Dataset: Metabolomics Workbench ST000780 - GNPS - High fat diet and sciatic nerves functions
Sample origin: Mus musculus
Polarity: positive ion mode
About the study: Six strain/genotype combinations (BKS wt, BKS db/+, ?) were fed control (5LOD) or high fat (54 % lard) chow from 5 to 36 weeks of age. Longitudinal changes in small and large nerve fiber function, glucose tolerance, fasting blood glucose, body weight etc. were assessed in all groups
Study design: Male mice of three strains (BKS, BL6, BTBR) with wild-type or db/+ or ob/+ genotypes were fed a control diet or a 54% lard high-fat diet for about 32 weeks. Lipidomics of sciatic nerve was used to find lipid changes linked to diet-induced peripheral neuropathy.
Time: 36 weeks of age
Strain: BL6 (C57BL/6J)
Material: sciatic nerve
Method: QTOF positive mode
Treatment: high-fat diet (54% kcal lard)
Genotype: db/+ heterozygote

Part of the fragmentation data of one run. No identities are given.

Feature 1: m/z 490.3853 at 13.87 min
100.114|806,
116.965|195,
195.039|475,
237.082|791,
238.087|468,
296.139|167,
429.994|168,
455.368|173,
473.269|185,
490.390|999

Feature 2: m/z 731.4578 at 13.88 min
184.074|257,
239.002|87,
339.284|209,
340.291|195,
392.289|79,
393.293|163,
433.027|110,
550.628|72,
590.557|82,
731.458|999

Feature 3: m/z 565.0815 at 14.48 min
116.969|35,
195.036|268,
268.951|32,
310.998|53,
329.008|135,
353.044|24,
371.053|999,
565.081|110

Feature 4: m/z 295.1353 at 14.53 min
116.968|571,
134.979|68,
152.989|22,
195.036|995,
196.040|52,
237.083|999,
295.137|40

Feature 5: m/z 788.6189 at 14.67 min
184.073|188,
603.533|121,
786.076|6,
788.612|999

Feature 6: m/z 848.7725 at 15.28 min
549.484|205,
551.499|114,
575.501|475,
577.515|181,
603.531|36,
661.607|23,
662.612|49,
663.614|213,
790.622|20,
848.764|999

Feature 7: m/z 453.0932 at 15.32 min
217.018|296,
259.063|999,
453.092|267

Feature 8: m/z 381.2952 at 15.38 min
195.037|49,
217.018|55,
238.999|999,
260.956|176,
262.980|34,
303.976|104,
320.949|144,
321.003|643,
364.000|38,
381.297|759

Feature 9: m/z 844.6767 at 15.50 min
184.073|125,
659.594|109,
844.673|999

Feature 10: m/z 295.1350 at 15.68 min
116.968|575,
134.979|69,
152.989|25,
195.036|996,
196.039|46,
237.083|999,
295.136|37

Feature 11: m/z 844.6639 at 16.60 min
184.073|137,
547.472|6,
573.482|6,
659.594|131,
841.962|6,
844.674|999

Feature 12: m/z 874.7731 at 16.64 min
184.074|31,
575.503|127,
577.517|72,
601.517|86,
603.532|28,
689.642|999,
874.777|316

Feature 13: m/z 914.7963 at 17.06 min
59.063|35,
544.311|20,
810.834|14,
827.558|111,
827.589|17,
827.618|14,
851.501|59,
854.523|25,
854.573|59,
914.795|999

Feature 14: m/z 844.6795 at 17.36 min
184.073|129,
659.596|136,
844.675|999

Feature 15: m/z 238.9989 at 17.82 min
105.034|117,
116.968|250,
117.971|59,
152.888|40,
163.075|181,
181.016|37,
195.033|53,
196.039|51,
197.040|199,
239.000|999

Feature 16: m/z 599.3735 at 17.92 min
89.062|42,
133.087|111,
177.112|72,
221.137|39,
265.163|23,
346.981|23,
391.022|18,
582.344|26,
590.867|203,
599.379|999

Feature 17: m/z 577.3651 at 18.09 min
133.086|136,
177.111|65,
221.140|54,
374.938|239,
394.918|65,
396.907|99,
436.922|151,
456.938|458,
568.854|400,
577.365|999

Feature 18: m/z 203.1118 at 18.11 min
82.999|647,
101.009|999,
125.070|150,
137.068|105,
143.019|745,
143.055|867,
155.077|149,
161.072|190,
167.075|77,
185.095|244

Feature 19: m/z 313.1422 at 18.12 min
59.068|73,
91.055|797,
118.088|188,
119.090|133,
149.023|999,
205.089|169,
276.937|49,
294.902|63,
296.230|50,
313.145|311

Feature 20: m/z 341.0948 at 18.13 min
152.062|77,
158.904|69,
158.995|101,
219.053|37,
220.945|126,
221.010|49,
229.039|45,
260.960|100,
281.069|48,
341.094|999

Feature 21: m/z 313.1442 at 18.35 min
59.062|40,
91.055|697,
119.089|74,
121.028|36,
149.024|999,
205.088|225,
212.051|47,
271.942|107,
278.220|41,
295.217|88

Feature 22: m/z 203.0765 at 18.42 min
82.999|934,
101.009|999,
111.004|110,
119.019|117,
125.074|99,
143.019|394,
143.055|808,
155.083|84,
161.069|136,
167.078|132

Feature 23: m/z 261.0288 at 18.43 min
98.976|999,
99.980|254,
140.002|229,
141.005|170,
158.996|266,
159.032|141,
159.999|252,
160.036|158,
200.972|94,
201.029|107

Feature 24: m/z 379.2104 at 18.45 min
154.932|90,
196.941|122,
214.953|999,
232.963|78,
256.965|327,
257.000|146,
257.967|71,
258.963|444,
275.010|95,
318.955|69

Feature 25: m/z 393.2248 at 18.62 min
149.024|829,
194.907|138,
212.924|199,
216.950|581,
256.965|170,
271.937|163,
272.947|520,
332.930|277,
374.938|999,
374.982|125

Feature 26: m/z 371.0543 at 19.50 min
59.063|698,
116.969|477,
195.035|963,
232.983|158,
268.262|229,
293.002|222,
310.887|201,
310.994|82,
329.009|273,
371.055|999

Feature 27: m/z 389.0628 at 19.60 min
116.968|297,
134.978|41,
152.989|21,
195.036|999,
371.054|223,
389.064|69
